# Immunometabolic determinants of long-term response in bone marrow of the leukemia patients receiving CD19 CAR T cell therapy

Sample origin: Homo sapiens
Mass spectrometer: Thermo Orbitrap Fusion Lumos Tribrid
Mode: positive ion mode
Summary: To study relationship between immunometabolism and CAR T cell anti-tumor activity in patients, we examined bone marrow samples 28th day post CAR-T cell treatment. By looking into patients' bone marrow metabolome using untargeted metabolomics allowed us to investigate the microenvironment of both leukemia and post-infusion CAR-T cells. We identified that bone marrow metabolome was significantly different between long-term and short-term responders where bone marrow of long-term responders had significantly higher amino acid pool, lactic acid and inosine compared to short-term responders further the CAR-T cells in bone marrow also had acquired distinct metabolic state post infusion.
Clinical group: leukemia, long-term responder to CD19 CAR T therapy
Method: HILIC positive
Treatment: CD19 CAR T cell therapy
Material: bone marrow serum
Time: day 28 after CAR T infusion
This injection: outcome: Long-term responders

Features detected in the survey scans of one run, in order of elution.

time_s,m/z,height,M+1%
198,329.1133,4.7e5,28
198,152.0707,3.4e5,-
198,236.1839,2.6e5,-
198,747.5722,2.5e5,-
198,113.0709,2.2e5,-
200,104.9923,4.5e5,-
200,130.0863,2.2e5,-
200,461.2069,1.8e5,-
200,100.0756,1.6e6,-
200,746.5685,5.4e5,-
200,235.1190,3.1e5,-
200,87.0440,2.7e5,-
201,251.1853,3.7e5,-
201,745.5572,3.6e5,-
201,336.3110,1.9e5,-
201,192.1748,1.8e5,-
203,149.0709,8.4e5,-
203,356.1680,4.7e5,-
203,121.1012,2.1e5,-
203,157.0760,1.9e5,-
203,250.1439,1.8e5,-
203,95.0603,8.3e5,-
203,280.2637,2.1e5,-
204,112.0757,5.9e5,-
204,664.4571,2.4e5,-
204,363.1802,2.0e5,-
204,101.0597,1.8e5,-
204,114.0913,1.4e6,-
204,731.5413,7.5e5,-
204,279.0934,7.4e5,-
204,744.5534,7.2e5,-
204,248.2221,6.8e5,-
204,338.3418,3.4e5,-
204,172.1332,2.4e5,-
204,227.1836,1.9e5,-
204,81.0699,1.8e5,-
205,109.1012,2.7e5,-
205,446.1808,2.2e5,-
205,330.2638,2.2e5,-
205,119.0855,2.0e5,-
